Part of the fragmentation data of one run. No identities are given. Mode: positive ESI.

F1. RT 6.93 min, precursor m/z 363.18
x=83.049 y=6, x=95.086 y=7, x=107.086 y=6, x=109.065 y=8, x=109.101 y=7
x=119.086 y=9, x=121.101 y=7, x=149.024 y=7, x=157.101 y=7, x=159.117 y=7
x=171.117 y=10, x=203.108 y=11, x=211.149 y=8, x=229.123 y=7, x=234.080 y=8
x=235.082 y=10, x=243.138 y=6, x=257.153 y=11, x=271.169 y=13, x=281.153 y=8
x=285.148 y=13, x=299.128 y=7, x=299.164 y=22, x=303.158 y=7, x=317.174 y=16
x=327.159 y=20, x=345.169 y=35, x=363.178 y=100

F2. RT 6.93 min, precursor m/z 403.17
x=213.110 y=100, x=339.195 y=5, x=385.160 y=8, x=385.202 y=5, x=403.172 y=64

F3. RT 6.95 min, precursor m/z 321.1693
x=93.070 y=10, x=95.086 y=10, x=107.085 y=13, x=119.086 y=13, x=121.101 y=9
x=123.081 y=14, x=133.101 y=15, x=145.101 y=15, x=157.101 y=14, x=159.081 y=10
x=159.117 y=13, x=161.096 y=10, x=171.117 y=13, x=173.096 y=11, x=173.133 y=13
x=187.112 y=10, x=187.148 y=14, x=197.132 y=17, x=201.127 y=11, x=215.143 y=13
x=229.159 y=11, x=243.138 y=13, x=257.154 y=25, x=261.147 y=17, x=275.164 y=23
x=285.148 y=19, x=303.158 y=42, x=321.168 y=100

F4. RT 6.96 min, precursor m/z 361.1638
x=83.049 y=4, x=95.085 y=3, x=109.065 y=3, x=109.101 y=5, x=119.086 y=5
x=145.101 y=5, x=147.080 y=5, x=157.101 y=5, x=171.116 y=3, x=173.096 y=6
x=185.133 y=5, x=195.116 y=3, x=201.091 y=5, x=209.133 y=3, x=237.127 y=4
x=255.138 y=5, x=269.154 y=6, x=287.163 y=6, x=297.148 y=10, x=297.184 y=5
x=302.231 y=8, x=315.159 y=11, x=315.195 y=5, x=325.142 y=6, x=325.179 y=4
x=343.154 y=15, x=343.192 y=9, x=361.163 y=100

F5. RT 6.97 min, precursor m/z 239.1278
x=81.070 y=14, x=89.060 y=16, x=93.070 y=16, x=95.049 y=13, x=95.086 y=21
x=105.070 y=14, x=107.086 y=19, x=109.064 y=13, x=109.101 y=13, x=119.086 y=29
x=121.065 y=15, x=121.101 y=9, x=123.080 y=14, x=133.101 y=36, x=135.080 y=37
x=137.096 y=19, x=147.080 y=8, x=161.096 y=100, x=163.076 y=20, x=165.092 y=16
x=175.112 y=21, x=179.107 y=62, x=189.091 y=15, x=193.122 y=24, x=195.102 y=13
x=221.117 y=65, x=221.154 y=21, x=239.127 y=77

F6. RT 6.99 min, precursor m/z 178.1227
x=91.054 y=12, x=119.049 y=43, x=178.123 y=100

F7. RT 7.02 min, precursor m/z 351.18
x=107.085 y=23, x=109.101 y=17, x=119.086 y=22, x=121.101 y=20, x=133.101 y=18
x=135.081 y=21, x=145.101 y=18, x=157.101 y=22, x=159.117 y=23, x=161.097 y=16
x=171.117 y=19, x=175.112 y=19, x=199.149 y=19, x=227.143 y=18, x=245.153 y=18
x=255.138 y=18, x=259.170 y=22, x=269.153 y=19, x=273.149 y=22, x=287.128 y=16
x=287.164 y=47, x=291.158 y=16, x=305.175 y=37, x=315.158 y=36, x=315.194 y=17
x=333.169 y=63, x=333.207 y=18, x=351.179 y=100

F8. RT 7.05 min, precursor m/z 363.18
x=81.070 y=7, x=95.086 y=7, x=105.070 y=7, x=107.085 y=11, x=147.117 y=8
x=149.024 y=7, x=161.096 y=7, x=171.117 y=7, x=173.096 y=7, x=183.117 y=7
x=187.112 y=8, x=199.112 y=7, x=201.127 y=7, x=253.159 y=7, x=257.153 y=12
x=267.138 y=7, x=271.169 y=13, x=281.154 y=9, x=285.149 y=12, x=299.164 y=24
x=301.177 y=7, x=303.159 y=9, x=317.174 y=18, x=327.159 y=15, x=331.152 y=7
x=345.170 y=38, x=345.207 y=8, x=363.178 y=100

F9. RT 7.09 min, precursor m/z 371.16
x=339.132 y=100, x=353.172 y=4

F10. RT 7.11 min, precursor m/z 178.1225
x=91.054 y=13, x=119.049 y=43, x=178.123 y=100

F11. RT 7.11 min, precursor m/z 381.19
x=95.086 y=30, x=107.086 y=27, x=119.086 y=23, x=121.101 y=22, x=133.101 y=35
x=159.117 y=33, x=161.096 y=23, x=163.076 y=13, x=173.132 y=20, x=175.112 y=20
x=179.106 y=23, x=187.112 y=23, x=215.108 y=24, x=229.122 y=25, x=229.160 y=13
x=243.140 y=17, x=257.154 y=36, x=271.170 y=36, x=285.148 y=25, x=299.164 y=42
x=303.160 y=13, x=317.175 y=75, x=327.158 y=31, x=335.186 y=25, x=345.171 y=34
x=363.181 y=78, x=364.182 y=22, x=381.190 y=100

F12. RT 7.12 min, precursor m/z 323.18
x=107.086 y=18, x=109.101 y=12, x=119.085 y=20, x=121.101 y=14, x=133.101 y=17
x=143.086 y=13, x=145.101 y=11, x=149.096 y=12, x=157.102 y=14, x=159.117 y=16
x=173.133 y=15, x=185.132 y=16, x=189.091 y=11, x=191.106 y=11, x=213.127 y=14
x=217.123 y=11, x=227.143 y=15, x=231.138 y=17, x=245.154 y=17, x=259.084 y=24
x=259.132 y=14, x=259.169 y=20, x=277.179 y=15, x=287.128 y=13, x=287.164 y=22
x=305.138 y=19, x=305.174 y=33, x=323.184 y=100

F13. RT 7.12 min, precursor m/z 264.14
x=105.047 y=5, x=111.044 y=9, x=122.073 y=17, x=204.115 y=75, x=232.110 y=100

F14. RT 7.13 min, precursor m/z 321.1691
x=93.070 y=10, x=95.086 y=10, x=105.070 y=12, x=107.085 y=9, x=109.065 y=10
x=109.101 y=10, x=119.086 y=16, x=121.101 y=10, x=131.086 y=9, x=133.101 y=9
x=135.080 y=10, x=145.101 y=13, x=149.096 y=10, x=159.117 y=9, x=171.117 y=10
x=173.096 y=9, x=173.133 y=10, x=185.133 y=9, x=215.143 y=9, x=229.159 y=9
x=243.138 y=16, x=257.153 y=20, x=261.149 y=10, x=275.163 y=17, x=285.147 y=10
x=303.158 y=33, x=303.195 y=12, x=321.168 y=100

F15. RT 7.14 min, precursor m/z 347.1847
x=95.085 y=7, x=107.086 y=7, x=109.065 y=6, x=119.086 y=5, x=121.101 y=7
x=133.101 y=7, x=157.101 y=6, x=161.096 y=8, x=171.117 y=7, x=183.117 y=7
x=211.112 y=6, x=213.127 y=7, x=227.107 y=7, x=241.123 y=6, x=241.160 y=7
x=255.138 y=9, x=257.154 y=6, x=269.153 y=6, x=273.149 y=6, x=283.133 y=6
x=283.169 y=14, x=287.164 y=6, x=301.143 y=8, x=301.180 y=12, x=311.164 y=13
x=329.137 y=11, x=329.174 y=24, x=347.184 y=100

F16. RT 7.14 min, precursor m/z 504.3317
x=93.070 y=5, x=110.097 y=92, x=430.332 y=8, x=486.321 y=34, x=504.332 y=100

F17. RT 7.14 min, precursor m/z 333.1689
x=95.086 y=9, x=105.070 y=9, x=107.086 y=12, x=119.086 y=15, x=133.101 y=11
x=145.101 y=9, x=157.101 y=12, x=159.117 y=12, x=171.117 y=17, x=173.132 y=27
x=185.132 y=21, x=187.148 y=16, x=201.128 y=9, x=213.128 y=9, x=225.164 y=19
x=227.143 y=9, x=227.180 y=19, x=241.159 y=15, x=243.174 y=28, x=259.169 y=16
x=269.153 y=15, x=271.169 y=12, x=287.164 y=28, x=297.184 y=14, x=315.122 y=10
x=315.158 y=26, x=315.196 y=17, x=333.167 y=100

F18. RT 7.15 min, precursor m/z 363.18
x=93.070 y=5, x=95.086 y=6, x=119.085 y=7, x=121.101 y=4, x=133.101 y=5
x=145.102 y=4, x=149.023 y=7, x=157.102 y=6, x=171.116 y=6, x=173.096 y=4
x=173.133 y=5, x=183.117 y=5, x=185.133 y=5, x=197.132 y=5, x=199.111 y=5
x=211.148 y=4, x=253.159 y=5, x=257.153 y=7, x=271.169 y=9, x=281.154 y=6
x=285.147 y=5, x=299.164 y=14, x=303.157 y=5, x=317.174 y=9, x=327.159 y=9
x=345.169 y=20, x=345.206 y=8, x=363.178 y=100

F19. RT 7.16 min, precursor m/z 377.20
x=107.086 y=5, x=218.131 y=12, x=271.168 y=4, x=299.164 y=4, x=313.179 y=5
x=315.229 y=25, x=331.154 y=5, x=331.190 y=4, x=345.164 y=6, x=359.147 y=5
x=359.220 y=100

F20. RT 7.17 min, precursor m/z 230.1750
x=85.065 y=4, x=88.112 y=17, x=111.044 y=8, x=170.154 y=76, x=198.149 y=100
x=230.175 y=6

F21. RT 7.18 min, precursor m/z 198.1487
x=88.112 y=10, x=170.154 y=100, x=198.149 y=28

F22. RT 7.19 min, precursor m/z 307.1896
x=109.065 y=8, x=123.080 y=12, x=151.075 y=100, x=189.127 y=25, x=207.138 y=43
x=249.148 y=5, x=289.180 y=10, x=307.190 y=25

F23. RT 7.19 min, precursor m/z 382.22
x=83.049 y=4, x=101.060 y=9, x=133.101 y=4, x=151.112 y=5, x=159.117 y=5
x=203.107 y=4, x=209.154 y=4, x=241.159 y=4, x=245.118 y=5, x=255.102 y=5
x=259.169 y=8, x=269.152 y=9, x=283.167 y=14, x=287.164 y=50, x=301.142 y=8
x=301.179 y=22, x=305.139 y=7, x=311.164 y=14, x=319.154 y=17, x=319.190 y=9
x=329.139 y=7, x=329.174 y=100, x=341.135 y=5, x=347.148 y=17, x=347.186 y=87
x=347.225 y=4, x=365.159 y=12, x=365.199 y=20

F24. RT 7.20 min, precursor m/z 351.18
x=95.086 y=16, x=101.059 y=24, x=105.070 y=17, x=107.085 y=19, x=109.065 y=15
x=109.101 y=15, x=119.086 y=19, x=121.101 y=16, x=123.081 y=18, x=147.117 y=16
x=149.096 y=16, x=157.102 y=18, x=159.117 y=18, x=175.112 y=16, x=185.096 y=15
x=185.132 y=16, x=213.128 y=15, x=227.143 y=18, x=245.154 y=20, x=259.169 y=20
x=269.153 y=22, x=273.147 y=19, x=287.164 y=39, x=305.173 y=20, x=315.158 y=35
x=333.169 y=47, x=333.207 y=18, x=351.178 y=100

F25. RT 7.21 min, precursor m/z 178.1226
x=91.054 y=12, x=119.049 y=42, x=178.123 y=100

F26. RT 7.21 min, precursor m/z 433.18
x=81.070 y=40, x=95.049 y=53, x=95.086 y=96, x=107.086 y=43, x=109.101 y=92
x=121.101 y=57, x=123.080 y=46, x=133.101 y=100, x=145.102 y=93, x=149.097 y=40
x=163.076 y=41, x=163.112 y=39, x=173.096 y=42, x=175.075 y=38, x=175.112 y=47
x=267.138 y=45, x=323.201 y=37, x=325.179 y=39, x=355.154 y=39, x=371.183 y=46
x=373.200 y=96, x=387.217 y=47, x=397.160 y=46, x=397.202 y=39, x=401.152 y=50
x=401.197 y=45, x=415.168 y=79, x=415.215 y=92

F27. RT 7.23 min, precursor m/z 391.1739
x=95.085 y=7, x=109.065 y=7, x=119.086 y=6, x=133.101 y=7, x=149.023 y=100
x=167.034 y=11, x=225.128 y=7, x=267.139 y=8, x=327.158 y=7, x=327.195 y=8
x=329.174 y=8, x=345.170 y=9, x=355.153 y=4, x=355.191 y=7, x=359.148 y=6
x=373.162 y=16, x=373.201 y=17, x=391.172 y=99

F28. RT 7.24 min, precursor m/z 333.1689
x=81.070 y=12, x=93.070 y=9, x=95.086 y=11, x=107.086 y=14, x=109.101 y=10
x=119.086 y=14, x=121.101 y=12, x=133.101 y=11, x=145.101 y=9, x=147.081 y=9
x=149.096 y=10, x=157.101 y=11, x=159.117 y=14, x=161.096 y=10, x=171.117 y=10
x=185.132 y=11, x=217.122 y=9, x=227.143 y=13, x=241.159 y=11, x=259.170 y=9
x=269.153 y=13, x=273.149 y=14, x=287.164 y=20, x=297.147 y=14, x=297.185 y=11
x=315.158 y=29, x=315.194 y=14, x=333.168 y=100

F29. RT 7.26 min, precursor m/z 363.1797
x=81.070 y=3, x=95.049 y=4, x=107.086 y=8, x=109.065 y=6, x=109.101 y=7
x=119.086 y=5, x=133.101 y=8, x=149.024 y=9, x=157.102 y=6, x=159.117 y=6
x=203.107 y=3, x=213.126 y=3, x=243.139 y=7, x=257.154 y=7, x=271.169 y=9
x=281.154 y=7, x=285.149 y=8, x=299.164 y=17, x=303.159 y=7, x=309.148 y=7
x=317.174 y=11, x=327.159 y=15, x=327.196 y=7, x=331.154 y=6, x=345.133 y=5
x=345.169 y=26, x=345.206 y=8, x=363.179 y=100

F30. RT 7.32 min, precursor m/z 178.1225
x=91.054 y=14, x=119.049 y=44, x=178.123 y=100

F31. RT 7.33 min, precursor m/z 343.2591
x=88.112 y=10, x=96.081 y=22, x=105.034 y=4, x=111.044 y=5, x=114.091 y=41
x=129.091 y=21, x=163.076 y=7, x=170.154 y=61, x=178.122 y=5, x=198.149 y=100
x=206.118 y=19, x=224.128 y=28, x=228.160 y=9, x=256.154 y=36, x=343.260 y=43

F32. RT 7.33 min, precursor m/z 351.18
x=95.086 y=16, x=105.070 y=15, x=107.086 y=15, x=109.065 y=14, x=109.101 y=19
x=119.086 y=22, x=121.101 y=22, x=133.101 y=21, x=145.101 y=18, x=159.117 y=14
x=161.096 y=13, x=185.133 y=16, x=189.128 y=14, x=213.127 y=14, x=217.122 y=13
x=227.144 y=14, x=231.138 y=13, x=241.159 y=16, x=245.154 y=17, x=273.148 y=16
x=287.164 y=42, x=297.184 y=13, x=305.176 y=17, x=315.158 y=26, x=315.195 y=18
x=333.169 y=32, x=333.205 y=21, x=351.178 y=100

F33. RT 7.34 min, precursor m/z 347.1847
x=107.086 y=8, x=119.085 y=8, x=121.102 y=4, x=131.085 y=8, x=133.102 y=4
x=145.101 y=8, x=147.117 y=4, x=157.101 y=10, x=159.117 y=8, x=171.117 y=4
x=173.096 y=8, x=183.116 y=5, x=187.111 y=4, x=241.122 y=4, x=241.159 y=7
x=243.138 y=7, x=255.139 y=7, x=255.174 y=7, x=269.153 y=9, x=283.170 y=17
x=287.127 y=7, x=287.164 y=10, x=301.146 y=5, x=301.180 y=13, x=311.165 y=15
x=329.136 y=9, x=329.174 y=33, x=347.184 y=100

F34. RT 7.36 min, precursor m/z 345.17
x=83.049 y=3, x=93.070 y=3, x=105.070 y=3, x=109.101 y=3, x=121.101 y=2
x=123.081 y=3, x=131.086 y=3, x=133.101 y=3, x=157.101 y=6, x=159.080 y=2
x=159.117 y=3, x=161.096 y=3, x=171.117 y=3, x=187.111 y=3, x=199.112 y=3
x=209.133 y=3, x=211.148 y=3, x=225.128 y=3, x=239.143 y=3, x=271.168 y=3
x=281.153 y=6, x=285.147 y=3, x=299.164 y=11, x=309.147 y=3, x=327.122 y=3
x=327.158 y=18, x=327.195 y=5, x=345.168 y=100

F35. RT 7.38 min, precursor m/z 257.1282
x=120.044 y=2, x=122.060 y=2, x=184.112 y=7, x=186.114 y=3, x=197.083 y=7
x=200.094 y=10, x=201.103 y=3, x=201.139 y=9, x=211.087 y=3, x=212.107 y=17
x=213.066 y=5, x=213.102 y=3, x=214.108 y=6, x=227.082 y=5, x=228.089 y=37
x=229.098 y=31, x=229.134 y=52, x=239.119 y=5, x=240.102 y=4, x=241.097 y=7
x=242.105 y=50, x=257.128 y=100

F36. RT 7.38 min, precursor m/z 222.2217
x=81.070 y=25, x=93.070 y=11, x=95.086 y=16, x=107.086 y=12, x=109.101 y=14
x=121.101 y=100, x=123.117 y=7, x=135.117 y=28, x=149.133 y=47, x=178.123 y=4
x=205.195 y=70

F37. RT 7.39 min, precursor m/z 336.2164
x=79.055 y=27, x=81.070 y=38, x=83.049 y=50, x=93.070 y=43, x=95.085 y=29
x=98.060 y=45, x=101.060 y=58, x=105.070 y=30, x=107.049 y=40, x=117.070 y=29
x=119.086 y=38, x=131.049 y=58, x=131.085 y=40, x=133.065 y=27, x=133.101 y=56
x=145.101 y=31, x=157.101 y=30, x=159.117 y=59, x=171.117 y=32, x=173.133 y=38
x=199.112 y=26, x=213.164 y=44, x=217.123 y=30, x=241.159 y=100, x=245.117 y=26
x=258.185 y=40, x=301.179 y=82, x=319.191 y=28

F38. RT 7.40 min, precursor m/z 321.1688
x=93.070 y=12, x=95.085 y=12, x=105.070 y=15, x=107.085 y=10, x=109.065 y=7
x=109.101 y=7, x=119.085 y=14, x=121.101 y=15, x=133.101 y=13, x=145.101 y=17
x=159.117 y=16, x=171.117 y=7, x=173.096 y=11, x=173.132 y=11, x=175.111 y=10
x=201.127 y=10, x=215.107 y=6, x=215.143 y=13, x=229.123 y=14, x=243.138 y=13
x=257.154 y=27, x=261.149 y=16, x=275.164 y=15, x=285.148 y=18, x=285.184 y=12
x=303.159 y=30, x=303.195 y=15, x=321.168 y=100

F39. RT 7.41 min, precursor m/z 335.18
x=81.070 y=18, x=93.070 y=15, x=95.086 y=15, x=107.086 y=19, x=109.101 y=14
x=119.085 y=18, x=121.065 y=11, x=121.101 y=17, x=133.101 y=16, x=135.081 y=12
x=145.101 y=11, x=147.117 y=11, x=149.096 y=15, x=151.075 y=20, x=157.102 y=11
x=159.117 y=16, x=161.133 y=11, x=165.091 y=11, x=173.133 y=12, x=187.112 y=11
x=271.169 y=30, x=289.179 y=17, x=299.164 y=18, x=299.201 y=16, x=317.138 y=15
x=317.174 y=28, x=317.211 y=22, x=335.183 y=100

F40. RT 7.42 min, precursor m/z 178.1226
x=91.054 y=11, x=119.049 y=39, x=178.123 y=100

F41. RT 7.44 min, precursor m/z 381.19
x=79.054 y=18, x=91.054 y=18, x=93.070 y=32, x=95.049 y=29, x=97.065 y=44
x=105.070 y=24, x=117.070 y=20, x=119.086 y=23, x=121.065 y=18, x=123.081 y=16
x=125.060 y=25, x=131.086 y=18, x=135.081 y=24, x=143.085 y=18, x=147.080 y=16
x=163.076 y=18, x=169.102 y=20, x=171.065 y=100, x=181.086 y=17, x=187.112 y=23
x=205.122 y=17, x=227.092 y=46, x=253.107 y=25, x=317.174 y=22, x=345.170 y=20
x=349.245 y=17, x=363.181 y=36, x=381.185 y=27

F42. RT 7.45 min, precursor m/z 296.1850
x=79.054 y=12, x=81.070 y=100, x=107.086 y=16, x=109.065 y=64, x=152.107 y=9
x=153.091 y=7, x=170.118 y=37, x=188.128 y=14, x=278.174 y=13, x=296.184 y=20

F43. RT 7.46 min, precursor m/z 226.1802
x=79.054 y=4, x=81.070 y=17, x=83.086 y=17, x=93.070 y=8, x=95.086 y=15
x=97.065 y=4, x=97.101 y=12, x=100.076 y=4, x=107.086 y=14, x=109.101 y=3
x=110.097 y=4, x=111.081 y=5, x=114.091 y=3, x=121.101 y=13, x=124.112 y=6
x=125.096 y=3, x=131.086 y=4, x=135.117 y=3, x=138.128 y=4, x=162.007 y=3
x=163.148 y=27, x=173.133 y=7, x=180.175 y=59, x=181.159 y=9, x=190.159 y=3
x=198.185 y=9, x=208.170 y=20, x=226.180 y=100

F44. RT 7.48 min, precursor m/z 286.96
x=98.984 y=100, x=125.000 y=70, x=160.977 y=64, x=162.973 y=27, x=186.992 y=8
x=188.989 y=6, x=222.969 y=26, x=224.966 y=53, x=227.142 y=4, x=286.958 y=49

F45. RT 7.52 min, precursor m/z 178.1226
x=91.054 y=12, x=119.049 y=42, x=178.123 y=100

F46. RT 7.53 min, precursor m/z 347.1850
x=93.070 y=4, x=95.085 y=7, x=109.065 y=4, x=109.101 y=3, x=119.086 y=3
x=121.101 y=7, x=123.080 y=3, x=133.101 y=3, x=143.085 y=3, x=147.081 y=3
x=149.096 y=3, x=159.117 y=4, x=173.133 y=4, x=187.112 y=3, x=195.117 y=3
x=213.127 y=4, x=217.123 y=3, x=269.154 y=4, x=273.186 y=3, x=283.169 y=10
x=287.164 y=3, x=301.145 y=5, x=301.180 y=12, x=311.163 y=11, x=311.198 y=3
x=329.138 y=7, x=329.175 y=21, x=347.184 y=100

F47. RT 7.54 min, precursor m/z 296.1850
x=79.054 y=15, x=81.070 y=100, x=107.086 y=17, x=109.065 y=80, x=125.096 y=5
x=126.091 y=13, x=152.107 y=9, x=153.091 y=9, x=170.118 y=33, x=188.128 y=29
x=278.175 y=11, x=296.185 y=47

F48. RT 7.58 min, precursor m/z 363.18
x=81.070 y=7, x=95.086 y=12, x=107.086 y=6, x=119.086 y=10, x=121.101 y=6
x=133.101 y=6, x=147.117 y=11, x=149.024 y=13, x=159.117 y=6, x=199.112 y=11
x=201.127 y=11, x=211.148 y=6, x=213.127 y=6, x=215.106 y=7, x=243.137 y=6
x=257.154 y=10, x=271.169 y=15, x=281.153 y=13, x=299.129 y=8, x=299.163 y=35
x=303.159 y=11, x=317.174 y=15, x=327.158 y=17, x=331.152 y=6, x=345.132 y=6
x=345.170 y=39, x=345.206 y=11, x=363.178 y=100

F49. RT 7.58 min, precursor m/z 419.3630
x=84.081 y=41, x=114.091 y=24, x=133.101 y=4, x=143.118 y=100, x=233.154 y=5
x=401.195 y=6, x=401.353 y=22, x=419.362 y=20

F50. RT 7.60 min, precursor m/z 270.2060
x=83.086 y=7, x=100.112 y=13, x=124.112 y=16, x=152.107 y=30, x=170.118 y=100
x=252.196 y=40, x=270.207 y=9

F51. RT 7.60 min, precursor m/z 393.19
x=93.070 y=8, x=95.086 y=13, x=107.086 y=6, x=109.065 y=6, x=109.101 y=8
x=119.086 y=17, x=133.101 y=7, x=135.081 y=6, x=147.117 y=6, x=157.102 y=9
x=159.117 y=6, x=163.075 y=6, x=171.117 y=6, x=175.112 y=7, x=197.133 y=7
x=255.138 y=7, x=269.153 y=6, x=287.163 y=7, x=297.146 y=6, x=311.163 y=8
x=315.158 y=8, x=329.175 y=19, x=333.168 y=14, x=343.153 y=6, x=361.163 y=14
x=375.180 y=27, x=375.220 y=7, x=393.185 y=100

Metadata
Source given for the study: environmental samples
Instrument: Q Exactive
Study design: Non-targeted LC-MS/MS of dissolved organic matter extracted from coral reef seawater collected during a cruise across several reef sites. The design compares reef water samples from different sites, with system blanks as controls.
Sample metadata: extract: PPL solid phase extraction; setting: coral reef; material: coral reef seawater dissolved organic matter
Study: Coral Reef DOM - HRAMP
Tags: Coral reef, DOM, Dissolved Organic Matter, Environmental Metabolomics
